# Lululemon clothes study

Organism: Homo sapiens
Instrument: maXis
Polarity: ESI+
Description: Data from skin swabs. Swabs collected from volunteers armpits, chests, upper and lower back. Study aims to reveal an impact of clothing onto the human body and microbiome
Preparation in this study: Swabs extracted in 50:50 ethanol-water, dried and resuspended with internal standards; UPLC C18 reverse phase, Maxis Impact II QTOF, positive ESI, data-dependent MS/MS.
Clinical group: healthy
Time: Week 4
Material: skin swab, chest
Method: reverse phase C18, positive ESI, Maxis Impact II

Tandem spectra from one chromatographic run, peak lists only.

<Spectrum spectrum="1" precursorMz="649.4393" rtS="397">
<mz_array>115.077 193.086 235.165 245.154 283.070 335.228 337.105 365.137 456.785 504.405</mz_array>
<intensity_array>0.76 0.60 0.76 0.62 0.64 0.90 1.00 0.69 0.81 0.60</intensity_array>
</Spectrum>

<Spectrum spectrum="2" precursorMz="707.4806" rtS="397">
<mz_array>155.145 303.798 313.123 385.176 435.286 452.326 466.076 535.328 662.353 666.429</mz_array>
<intensity_array>0.70 1.00 0.70 0.73 0.82 0.76 1.00 0.73 0.76 0.85</intensity_array>
</Spectrum>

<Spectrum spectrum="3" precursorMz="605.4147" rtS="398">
<mz_array>147.108 211.070 227.120 277.216 362.169 423.197 427.337 489.326 524.660 603.324</mz_array>
<intensity_array>0.74 0.71 0.71 0.83 0.86 1.00 0.89 0.83 0.83 0.80</intensity_array>
</Spectrum>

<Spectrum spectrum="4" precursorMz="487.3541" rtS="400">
<mz_array>107.049 133.085 233.157 281.188 338.804 409.137 450.998 461.295 463.106 487.360</mz_array>
<intensity_array>0.08 0.09 0.10 0.08 0.08 0.10 0.10 0.09 0.08 1.00</intensity_array>
</Spectrum>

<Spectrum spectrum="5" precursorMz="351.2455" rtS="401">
<mz_array>99.985 107.074 168.066 219.216 308.940 309.192 331.309 333.294 349.280 351.250</mz_array>
<intensity_array>0.10 0.10 0.11 0.08 0.07 0.07 0.11 0.10 0.11 1.00</intensity_array>
</Spectrum>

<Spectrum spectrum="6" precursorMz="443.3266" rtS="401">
<mz_array>97.107 161.009 250.957 271.111 279.187 329.207 331.222 420.179 431.811 435.008</mz_array>
<intensity_array>0.66 0.63 0.80 0.76 0.63 0.66 0.66 0.71 1.00 0.66</intensity_array>
</Spectrum>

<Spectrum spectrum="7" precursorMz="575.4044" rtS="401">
<mz_array>254.103 283.175 297.251 351.255 355.114 385.079 491.170 498.319 533.368 541.335</mz_array>
<intensity_array>1.00 0.60 0.89 0.60 0.74 0.68 0.89 0.82 0.76 0.68</intensity_array>
</Spectrum>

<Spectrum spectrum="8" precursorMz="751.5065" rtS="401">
<mz_array>294.181 338.189 399.196 489.225 500.036 552.738 625.562 631.388 747.577 748.563</mz_array>
<intensity_array>0.58 0.74 0.71 0.63 0.63 0.63 0.76 0.68 0.66 1.00</intensity_array>
</Spectrum>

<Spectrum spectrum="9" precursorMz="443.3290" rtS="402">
<mz_array>177.025 239.127 265.880 333.081 351.195 364.211 384.161 391.136 419.175 443.334</mz_array>
<intensity_array>0.12 0.13 0.14 0.11 0.13 0.11 0.11 0.11 0.12 1.00</intensity_array>
</Spectrum>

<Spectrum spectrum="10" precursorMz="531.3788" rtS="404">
<mz_array>81.033 123.096 141.162 291.213 351.244 507.512 511.002 511.408 529.363 529.690</mz_array>
<intensity_array>0.58 0.71 0.65 0.54 0.46 0.52 0.56 0.65 1.00 0.67</intensity_array>
</Spectrum>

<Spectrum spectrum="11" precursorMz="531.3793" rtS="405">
<mz_array>117.084 139.050 189.116 277.934 396.003 451.289 459.210 500.005 529.350 531.385</mz_array>
<intensity_array>0.04 0.05 0.05 0.05 0.06 0.06 0.05 0.05 0.05 1.00</intensity_array>
</Spectrum>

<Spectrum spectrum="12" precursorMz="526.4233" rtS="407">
<mz_array>133.084 178.113 284.147 290.079 316.295 328.195 443.336 509.407 509.485 526.427</mz_array>
<intensity_array>0.45 0.25 0.24 0.24 0.27 0.26 0.29 0.30 0.35 1.00</intensity_array>
</Spectrum>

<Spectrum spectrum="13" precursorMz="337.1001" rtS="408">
<mz_array>169.015 181.108 273.174 304.031 310.117 315.142 319.284 321.245 335.212 335.345</mz_array>
<intensity_array>0.81 0.84 0.74 0.74 0.74 0.87 0.71 1.00 0.81 0.74</intensity_array>
</Spectrum>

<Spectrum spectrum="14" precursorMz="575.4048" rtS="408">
<mz_array>164.081 251.058 337.104 372.198 373.236 450.930 455.152 526.833 534.324 541.015</mz_array>
<intensity_array>0.80 0.91 0.74 1.00 0.71 0.77 0.77 0.97 0.77 0.89</intensity_array>
</Spectrum>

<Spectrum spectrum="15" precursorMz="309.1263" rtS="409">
<mz_array>107.068 117.088 205.192 211.024 212.873 249.879 273.886 291.169 307.221 307.266</mz_array>
<intensity_array>0.51 1.00 0.62 0.62 0.76 0.54 0.78 0.57 0.65 0.54</intensity_array>
</Spectrum>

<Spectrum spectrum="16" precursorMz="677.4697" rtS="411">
<mz_array>187.109 199.926 230.108 233.087 235.058 251.203 536.753 558.419 565.305 661.457</mz_array>
<intensity_array>0.62 0.55 0.55 0.91 0.57 0.62 0.57 1.00 0.79 0.71</intensity_array>
</Spectrum>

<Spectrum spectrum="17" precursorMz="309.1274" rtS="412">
<mz_array>209.121 236.875 290.891 293.229 307.192 307.255 309.129</mz_array>
<intensity_array>0.13 0.07 0.12 0.12 0.10 0.05 1.00</intensity_array>
</Spectrum>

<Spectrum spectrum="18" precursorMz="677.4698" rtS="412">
<mz_array>167.102 193.017 194.114 248.182 307.105 337.105 450.322 485.352 557.399 635.348</mz_array>
<intensity_array>0.45 0.57 0.62 0.73 0.46 0.45 0.45 0.59 1.00 0.50</intensity_array>
</Spectrum>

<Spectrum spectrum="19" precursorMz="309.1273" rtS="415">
<mz_array>160.971 169.119 180.917 202.873 254.865 257.811 277.878 284.876 289.164 309.130</mz_array>
<intensity_array>0.13 0.23 0.13 0.21 0.13 0.18 0.14 0.16 0.14 1.00</intensity_array>
</Spectrum>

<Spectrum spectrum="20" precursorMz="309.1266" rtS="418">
<mz_array>219.045 220.871 264.871 284.870 288.034 291.074 303.191 307.157 307.199 307.259</mz_array>
<intensity_array>0.51 0.56 0.65 0.70 0.51 0.84 1.00 0.63 0.54 0.60</intensity_array>
</Spectrum>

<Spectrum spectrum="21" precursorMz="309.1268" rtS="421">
<mz_array>117.112 229.214 232.995 248.873 291.200 292.837 303.181 304.139 307.224 309.130</mz_array>
<intensity_array>0.08 0.12 0.15 0.12 0.16 0.09 0.15 0.12 0.09 1.00</intensity_array>
</Spectrum>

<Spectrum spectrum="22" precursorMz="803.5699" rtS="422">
<mz_array>115.111 117.090 173.153 175.133 231.194 272.194 291.226 367.267 429.286 545.373</mz_array>
<intensity_array>0.64 0.21 1.00 0.19 0.24 0.24 0.31 0.21 0.22 0.21</intensity_array>
</Spectrum>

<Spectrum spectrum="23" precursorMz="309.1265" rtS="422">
<mz_array>162.912 173.138 205.075 254.865 277.214 287.177 287.906 305.836 307.157 309.131</mz_array>
<intensity_array>0.10 0.10 0.11 0.09 0.10 0.08 0.08 0.09 0.10 1.00</intensity_array>
</Spectrum>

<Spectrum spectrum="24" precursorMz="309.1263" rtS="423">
<mz_array>81.070 99.041 123.120 151.116 161.132 263.085 283.882 291.251 307.276 309.131</mz_array>
<intensity_array>0.13 0.10 0.11 0.08 0.08 0.09 0.14 0.11 0.08 1.00</intensity_array>
</Spectrum>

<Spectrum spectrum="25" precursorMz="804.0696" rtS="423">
<mz_array>115.075 115.112 117.091 173.154 175.134 176.136 231.194 251.187 289.237 301.218</mz_array>
<intensity_array>0.18 0.84 0.28 1.00 0.14 0.13 0.23 0.14 0.24 0.32</intensity_array>
</Spectrum>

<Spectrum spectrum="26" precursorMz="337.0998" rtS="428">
<mz_array>188.868 240.191 255.925 292.834 319.206 322.177 334.161 334.314 337.104</mz_array>
<intensity_array>0.21 0.05 0.05 0.32 0.24 0.23 0.09 0.07 1.00</intensity_array>
</Spectrum>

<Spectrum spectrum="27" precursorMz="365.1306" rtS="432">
<mz_array>139.039 139.109 193.084 231.118 303.108 319.256 346.208 347.328 356.214 357.143</mz_array>
<intensity_array>0.84 0.84 1.00 0.84 0.81 0.91 0.75 0.94 1.00 0.78</intensity_array>
</Spectrum>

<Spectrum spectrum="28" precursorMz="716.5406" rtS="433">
<mz_array>133.083 134.084 158.993 265.163 379.829 493.272 516.269 530.231 549.446 648.907</mz_array>
<intensity_array>0.59 0.64 0.93 0.66 0.57 0.68 0.57 0.75 0.57 1.00</intensity_array>
</Spectrum>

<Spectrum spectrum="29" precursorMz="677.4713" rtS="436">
<mz_array>173.136 184.882 319.199 365.158 366.149 373.248 404.225 632.404 668.935 677.480</mz_array>
<intensity_array>0.05 0.03 0.04 0.03 0.03 0.03 0.04 0.04 0.05 1.00</intensity_array>
</Spectrum>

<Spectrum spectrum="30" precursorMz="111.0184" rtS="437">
<mz_array>76.924 88.005 97.008 97.030 98.013 100.013 100.869 106.009</mz_array>
<intensity_array>0.29 0.59 0.38 0.42 0.46 1.00 0.23 0.45</intensity_array>
</Spectrum>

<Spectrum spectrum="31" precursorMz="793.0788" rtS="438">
<mz_array>115.112 117.091 173.153 174.157 175.134 191.179 233.175 251.184 291.212 350.263</mz_array>
<intensity_array>0.55 0.96 1.00 0.25 0.66 0.26 0.56 0.26 0.28 0.26</intensity_array>
</Spectrum>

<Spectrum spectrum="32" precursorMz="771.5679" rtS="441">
<mz_array>115.111 135.110 173.153 176.181 217.078 227.172 231.193 326.075 469.052 677.493</mz_array>
<intensity_array>1.00 0.40 0.85 0.29 0.38 0.33 0.45 0.33 0.30 0.34</intensity_array>
</Spectrum>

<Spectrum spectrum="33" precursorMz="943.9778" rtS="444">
<mz_array>189.174 239.143 337.102 417.075 447.318 552.724 596.272 603.325 895.994 943.988</mz_array>
<intensity_array>0.32 0.19 0.21 0.23 0.27 0.19 0.19 0.21 0.18 1.00</intensity_array>
</Spectrum>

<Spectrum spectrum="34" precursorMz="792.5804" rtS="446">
<mz_array>115.078 115.112 117.092 173.155 175.133 176.137 231.195 233.175 291.221 349.262</mz_array>
<intensity_array>0.20 0.50 0.52 1.00 0.19 0.18 0.30 0.57 0.22 0.21</intensity_array>
</Spectrum>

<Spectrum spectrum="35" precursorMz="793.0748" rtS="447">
<mz_array>101.095 115.113 117.091 173.152 174.154 175.132 231.195 233.176 291.218 349.263</mz_array>
<intensity_array>0.11 0.28 0.62 1.00 0.14 0.45 0.13 0.15 0.35 0.16</intensity_array>
</Spectrum>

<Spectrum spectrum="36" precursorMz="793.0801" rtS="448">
<mz_array>115.111 117.092 159.139 173.152 174.159 175.132 231.198 233.176 291.215 350.267</mz_array>
<intensity_array>0.67 0.75 0.20 0.61 0.27 1.00 0.28 0.25 0.26 0.25</intensity_array>
</Spectrum>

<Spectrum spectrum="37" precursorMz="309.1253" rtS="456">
<mz_array>115.953 137.099 215.140 259.874 277.878 291.094 293.194 309.130</mz_array>
<intensity_array>0.13 0.13 0.13 0.14 0.14 0.16 0.12 1.00</intensity_array>
</Spectrum>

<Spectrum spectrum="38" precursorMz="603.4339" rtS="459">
<mz_array>115.073 220.900 308.953 327.103 331.820 337.068 398.778 550.708 573.648 603.442</mz_array>
<intensity_array>0.20 0.22 0.23 0.28 0.23 0.20 0.21 0.45 0.24 1.00</intensity_array>
</Spectrum>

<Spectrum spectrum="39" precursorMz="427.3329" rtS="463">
<mz_array>227.928 284.819 285.814 378.901 392.421 393.135 425.223 427.339</mz_array>
<intensity_array>0.27 0.11 0.33 0.23 0.14 0.32 0.26 1.00</intensity_array>
</Spectrum>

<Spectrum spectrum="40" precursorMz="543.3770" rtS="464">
<mz_array>81.033 115.112 117.093 173.153 175.134 231.192 233.174 291.218 349.259 488.326</mz_array>
<intensity_array>0.46 0.65 1.00 0.88 0.48 0.32 0.26 0.31 0.25 0.26</intensity_array>
</Spectrum>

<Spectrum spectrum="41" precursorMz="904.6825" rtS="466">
<mz_array>115.113 116.120 117.091 173.153 175.143 231.202 333.146 501.293 826.288 904.692</mz_array>
<intensity_array>0.29 0.16 0.37 0.46 0.19 0.15 0.17 0.15 0.25 1.00</intensity_array>
</Spectrum>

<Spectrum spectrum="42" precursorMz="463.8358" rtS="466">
<mz_array>81.017 81.031 115.109 173.154 185.126 191.165 231.200 250.849 311.212 458.258</mz_array>
<intensity_array>0.67 0.67 0.90 1.00 0.65 0.79 0.77 0.75 0.73 0.85</intensity_array>
</Spectrum>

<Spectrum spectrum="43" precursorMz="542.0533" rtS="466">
<mz_array>81.032 115.111 117.090 159.136 173.153 175.133 231.193 233.175 291.221 369.260</mz_array>
<intensity_array>0.25 0.51 0.95 0.21 1.00 0.45 0.25 0.48 0.25 0.30</intensity_array>
</Spectrum>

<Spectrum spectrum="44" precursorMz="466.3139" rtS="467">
<mz_array>82.946 115.110 116.114 174.154 243.042 301.214 307.185 445.382 446.993 466.318</mz_array>
<intensity_array>0.08 0.14 0.09 0.14 0.07 0.13 0.07 0.10 0.09 1.00</intensity_array>
</Spectrum>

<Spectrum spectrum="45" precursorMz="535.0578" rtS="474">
<mz_array>115.112 117.090 138.098 173.150 175.134 175.162 186.128 214.153 231.196 233.171</mz_array>
<intensity_array>0.45 1.00 0.21 0.22 0.65 0.19 0.26 0.21 0.24 0.35</intensity_array>
</Spectrum>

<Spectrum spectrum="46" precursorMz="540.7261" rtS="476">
<mz_array>81.032 99.082 101.094 115.113 117.093 173.154 174.162 175.135 233.177 291.216</mz_array>
<intensity_array>0.51 0.39 0.32 0.52 1.00 0.49 0.47 0.67 0.35 0.57</intensity_array>
</Spectrum>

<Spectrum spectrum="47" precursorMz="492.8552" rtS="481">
<mz_array>81.031 115.112 117.062 158.981 173.153 174.166 177.155 273.170 436.737 484.352</mz_array>
<intensity_array>0.35 0.39 0.37 0.34 1.00 0.48 0.52 0.30 0.39 0.38</intensity_array>
</Spectrum>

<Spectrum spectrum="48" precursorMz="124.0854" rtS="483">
<mz_array>124.038 124.069 124.086</mz_array>
<intensity_array>0.21 0.23 1.00</intensity_array>
</Spectrum>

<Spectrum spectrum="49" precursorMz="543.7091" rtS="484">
<mz_array>81.032 101.095 115.112 117.091 173.154 174.156 175.134 231.195 233.173 387.270</mz_array>
<intensity_array>0.48 0.36 0.76 0.65 0.94 0.35 1.00 0.46 0.49 0.28</intensity_array>
</Spectrum>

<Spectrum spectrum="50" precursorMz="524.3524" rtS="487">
<mz_array>173.204 185.890 243.172 249.202 338.111 430.285 488.313 521.366 521.903 524.358</mz_array>
<intensity_array>0.13 0.10 0.14 0.10 0.12 0.10 0.11 0.15 0.12 1.00</intensity_array>
</Spectrum>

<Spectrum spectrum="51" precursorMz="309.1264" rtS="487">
<mz_array>179.052 269.094 275.843 276.876 276.939 287.190 291.210 307.202 309.129</mz_array>
<intensity_array>0.18 0.14 0.27 0.15 0.05 0.08 0.15 0.09 1.00</intensity_array>
</Spectrum>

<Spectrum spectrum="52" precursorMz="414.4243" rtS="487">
<mz_array>268.823 302.837 366.419 379.417 395.389 396.419 396.463 412.203 412.842 414.429</mz_array>
<intensity_array>0.14 0.19 0.15 0.13 0.15 0.24 0.21 0.17 0.18 1.00</intensity_array>
</Spectrum>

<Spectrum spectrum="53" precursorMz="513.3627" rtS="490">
<mz_array>81.032 100.082 115.111 117.091 173.152 175.135 191.162 231.195 233.175 369.263</mz_array>
<intensity_array>0.50 0.19 0.94 1.00 0.95 0.62 0.34 0.51 0.40 0.25</intensity_array>
</Spectrum>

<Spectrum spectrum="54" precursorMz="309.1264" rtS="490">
<mz_array>162.907 218.859 251.023 262.843 279.091</mz_array>
<intensity_array>0.81 1.00 0.54 0.62 0.23</intensity_array>
</Spectrum>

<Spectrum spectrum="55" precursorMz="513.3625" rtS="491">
<mz_array>81.031 115.113 117.090 173.154 175.131 231.198 233.177 243.169 255.161 330.230</mz_array>
<intensity_array>0.40 1.00 0.32 0.96 0.83 0.40 0.24 0.18 0.18 0.18</intensity_array>
</Spectrum>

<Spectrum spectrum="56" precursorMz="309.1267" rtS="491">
<mz_array>91.979 117.138 121.102 262.852</mz_array>
<intensity_array>0.87 1.00 0.84 0.87</intensity_array>
</Spectrum>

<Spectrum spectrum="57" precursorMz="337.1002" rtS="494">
<mz_array>336.889 337.033 337.102</mz_array>
<intensity_array>0.10 0.14 1.00</intensity_array>
</Spectrum>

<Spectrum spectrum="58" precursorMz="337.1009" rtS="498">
<mz_array>114.956 247.116 333.753 335.258 337.103</mz_array>
<intensity_array>0.23 0.18 0.07 0.17 1.00</intensity_array>
</Spectrum>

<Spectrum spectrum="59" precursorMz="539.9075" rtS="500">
<mz_array>81.031 101.096 115.113 117.090 173.154 175.133 231.196 289.241 311.219 347.280</mz_array>
<intensity_array>0.50 0.21 0.65 0.88 1.00 0.45 0.46 0.20 0.19 0.20</intensity_array>
</Spectrum>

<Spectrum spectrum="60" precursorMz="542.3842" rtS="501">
<mz_array>81.031 101.096 115.113 116.117 117.091 173.153 175.132 185.133 231.196 233.174</mz_array>
<intensity_array>0.22 0.34 0.65 0.20 0.58 1.00 0.41 0.19 0.36 0.40</intensity_array>
</Spectrum>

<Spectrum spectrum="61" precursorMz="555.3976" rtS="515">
<mz_array>81.030 115.110 117.090 173.152 175.133 232.187 233.174 291.213 465.341 553.396</mz_array>
<intensity_array>0.19 0.49 1.00 0.56 0.80 0.20 0.63 0.34 0.27 0.19</intensity_array>
</Spectrum>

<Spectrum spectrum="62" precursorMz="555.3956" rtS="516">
<mz_array>81.029 115.112 117.092 173.151 175.133 233.174 233.199 234.180 291.220 371.239</mz_array>
<intensity_array>0.23 0.35 1.00 0.37 0.73 0.33 0.17 0.13 0.19 0.13</intensity_array>
</Spectrum>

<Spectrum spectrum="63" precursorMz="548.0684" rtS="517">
<mz_array>115.112 117.090 156.126 173.159 175.132 233.150 233.175 234.182 407.266 427.304</mz_array>
<intensity_array>0.65 0.83 0.41 0.77 1.00 0.49 0.58 0.52 0.45 0.45</intensity_array>
</Spectrum>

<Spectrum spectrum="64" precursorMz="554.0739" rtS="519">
<mz_array>81.030 99.081 115.114 117.090 118.092 173.153 175.132 233.172 291.219 349.255</mz_array>
<intensity_array>0.35 0.30 0.45 1.00 0.30 0.75 0.93 0.26 0.31 0.27</intensity_array>
</Spectrum>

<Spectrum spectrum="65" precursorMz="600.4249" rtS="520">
<mz_array>115.074 115.112 117.091 173.152 175.133 231.194 233.178 307.260 387.270 445.310</mz_array>
<intensity_array>0.15 1.00 0.34 0.60 0.19 0.37 0.48 0.21 0.15 0.17</intensity_array>
</Spectrum>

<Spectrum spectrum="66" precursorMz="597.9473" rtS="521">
<mz_array>115.076 115.110 117.091 173.155 175.133 214.155 231.194 233.175 243.178 249.203</mz_array>
<intensity_array>0.16 0.80 0.40 1.00 0.47 0.20 0.28 0.47 0.19 0.17</intensity_array>
</Spectrum>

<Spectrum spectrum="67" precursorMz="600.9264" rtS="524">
<mz_array>81.069 115.112 116.113 117.089 173.155 174.157 175.130 233.175 291.214 429.284</mz_array>
<intensity_array>0.18 0.78 0.21 0.37 1.00 0.18 0.44 0.45 0.32 0.19</intensity_array>
</Spectrum>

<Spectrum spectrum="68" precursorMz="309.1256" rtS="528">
<mz_array>241.120 293.177</mz_array>
<intensity_array>1.00 0.63</intensity_array>
</Spectrum>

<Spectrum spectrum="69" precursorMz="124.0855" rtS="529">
<mz_array>123.091 124.031 124.086 124.112</mz_array>
<intensity_array>0.27 0.13 1.00 0.24</intensity_array>
</Spectrum>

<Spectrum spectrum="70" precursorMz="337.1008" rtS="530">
<mz_array>176.207 263.718</mz_array>
<intensity_array>1.00 1.00</intensity_array>
</Spectrum>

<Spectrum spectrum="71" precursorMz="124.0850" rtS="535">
<mz_array>96.883 124.088</mz_array>
<intensity_array>0.03 1.00</intensity_array>
</Spectrum>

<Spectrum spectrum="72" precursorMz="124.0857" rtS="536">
<mz_array>97.077 124.087</mz_array>
<intensity_array>0.10 1.00</intensity_array>
</Spectrum>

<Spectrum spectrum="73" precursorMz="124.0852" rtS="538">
<mz_array>83.062 124.088</mz_array>
<intensity_array>0.18 1.00</intensity_array>
</Spectrum>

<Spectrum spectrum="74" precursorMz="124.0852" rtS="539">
<mz_array>75.948 124.086</mz_array>
<intensity_array>0.09 1.00</intensity_array>
</Spectrum>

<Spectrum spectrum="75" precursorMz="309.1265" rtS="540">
<mz_array>123.040 190.870 257.184 263.828 307.160 309.130</mz_array>
<intensity_array>0.18 0.03 0.14 0.13 0.16 1.00</intensity_array>
</Spectrum>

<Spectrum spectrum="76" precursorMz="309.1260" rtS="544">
<mz_array>308.233 308.894 309.079 309.130 309.216</mz_array>
<intensity_array>0.08 0.11 0.07 1.00 0.10</intensity_array>
</Spectrum>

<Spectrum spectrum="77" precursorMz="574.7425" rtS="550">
<mz_array>115.074 115.112 117.091 175.130 176.132 193.139 231.191 233.173 251.187 291.216</mz_array>
<intensity_array>0.32 0.69 1.00 0.38 0.23 0.24 0.33 0.60 0.27 0.36</intensity_array>
</Spectrum>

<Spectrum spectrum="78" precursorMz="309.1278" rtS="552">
<mz_array>80.950 140.066 184.895 309.128</mz_array>
<intensity_array>0.13 0.17 0.17 1.00</intensity_array>
</Spectrum>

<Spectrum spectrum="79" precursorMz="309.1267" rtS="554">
<mz_array>82.946 140.976 151.108 159.101 169.041 190.906 215.189 227.145 242.846 309.131</mz_array>
<intensity_array>0.11 0.09 0.10 0.12 0.11 0.15 0.18 0.11 0.10 1.00</intensity_array>
</Spectrum>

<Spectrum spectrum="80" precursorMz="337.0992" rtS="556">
<mz_array>151.094 167.919 186.894 203.106 205.003 302.808 335.223 337.102</mz_array>
<intensity_array>0.11 0.13 0.19 0.17 0.03 0.17 0.10 1.00</intensity_array>
</Spectrum>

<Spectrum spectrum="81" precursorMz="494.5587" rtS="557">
<mz_array>99.069 158.958 270.316 271.324 290.052 328.055 420.142 452.493 491.549 494.564</mz_array>
<intensity_array>0.11 0.10 0.15 0.08 0.12 0.11 0.09 0.10 0.06 1.00</intensity_array>
</Spectrum>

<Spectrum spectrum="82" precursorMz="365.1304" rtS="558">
<mz_array>80.948 198.882 206.895 303.118 363.182 363.262</mz_array>
<intensity_array>1.00 1.00 0.89 0.46 0.96 0.71</intensity_array>
</Spectrum>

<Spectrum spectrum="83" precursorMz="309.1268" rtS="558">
<mz_array>117.073 185.028 202.899 265.143 289.185 290.829 305.972 307.129 307.234 309.130</mz_array>
<intensity_array>0.08 0.06 0.07 0.06 0.06 0.04 0.03 0.06 0.07 1.00</intensity_array>
</Spectrum>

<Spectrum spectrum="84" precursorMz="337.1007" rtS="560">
<mz_array>142.921 158.126 219.133 278.120 281.150 311.943 335.221 335.253 337.103</mz_array>
<intensity_array>0.25 0.22 0.22 0.20 0.21 0.06 0.19 0.19 1.00</intensity_array>
</Spectrum>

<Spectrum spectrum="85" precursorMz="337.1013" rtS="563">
<mz_array>172.950 242.071 251.714 279.117 318.907 335.189 337.104</mz_array>
<intensity_array>0.14 0.14 0.11 0.22 0.09 0.12 1.00</intensity_array>
</Spectrum>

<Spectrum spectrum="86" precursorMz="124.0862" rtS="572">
<mz_array>124.087 124.114 124.351</mz_array>
<intensity_array>1.00 0.17 0.05</intensity_array>
</Spectrum>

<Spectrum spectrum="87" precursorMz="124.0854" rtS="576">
<mz_array>78.874 124.088</mz_array>
<intensity_array>0.29 1.00</intensity_array>
</Spectrum>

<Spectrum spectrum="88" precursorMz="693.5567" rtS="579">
<mz_array>175.133 282.210 289.249 296.309 309.244 397.709 667.785 689.631 690.596 693.562</mz_array>
<intensity_array>0.11 0.11 0.12 0.10 0.13 0.10 0.12 0.12 0.19 1.00</intensity_array>
</Spectrum>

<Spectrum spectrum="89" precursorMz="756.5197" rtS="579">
<mz_array>173.186 203.021 232.190 371.240 443.216 521.449 753.534 754.041 754.555 756.529</mz_array>
<intensity_array>0.13 0.12 0.13 0.11 0.12 0.13 0.15 0.35 0.32 1.00</intensity_array>
</Spectrum>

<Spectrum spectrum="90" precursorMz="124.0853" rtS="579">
<mz_array>83.058 124.086</mz_array>
<intensity_array>0.16 1.00</intensity_array>
</Spectrum>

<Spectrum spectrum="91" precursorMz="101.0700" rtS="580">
<mz_array>100.114 101.071</mz_array>
<intensity_array>0.20 1.00</intensity_array>
</Spectrum>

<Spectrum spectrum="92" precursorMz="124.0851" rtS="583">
<mz_array>83.068 124.088</mz_array>
<intensity_array>0.12 1.00</intensity_array>
</Spectrum>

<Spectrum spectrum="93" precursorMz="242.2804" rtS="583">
<mz_array>174.086 225.019 242.282</mz_array>
<intensity_array>0.12 0.25 1.00</intensity_array>
</Spectrum>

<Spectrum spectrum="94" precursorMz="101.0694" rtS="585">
<mz_array>81.402 101.071</mz_array>
<intensity_array>0.03 1.00</intensity_array>
</Spectrum>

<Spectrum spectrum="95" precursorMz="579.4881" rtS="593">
<mz_array>106.950 184.890 210.931 265.114 293.976 337.105 394.969 457.274 563.378 579.496</mz_array>
<intensity_array>0.09 0.14 0.12 0.13 0.12 0.16 0.09 0.10 0.14 1.00</intensity_array>
</Spectrum>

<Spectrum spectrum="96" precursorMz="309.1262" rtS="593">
<mz_array>190.901 231.066 242.985 266.195 307.188</mz_array>
<intensity_array>1.00 0.71 0.84 0.81 0.65</intensity_array>
</Spectrum>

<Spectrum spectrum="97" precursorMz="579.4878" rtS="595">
<mz_array>82.944 237.108 254.938 284.268 311.243 324.956 338.093 455.202 572.402 579.495</mz_array>
<intensity_array>0.17 0.11 0.13 0.12 0.13 0.10 0.10 0.14 0.12 1.00</intensity_array>
</Spectrum>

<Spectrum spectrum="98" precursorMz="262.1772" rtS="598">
<mz_array>145.108 164.109 181.003 184.887 220.886 221.175 243.924 245.157 251.913 262.179</mz_array>
<intensity_array>0.14 0.15 0.16 0.12 0.13 0.21 0.11 0.11 0.18 1.00</intensity_array>
</Spectrum>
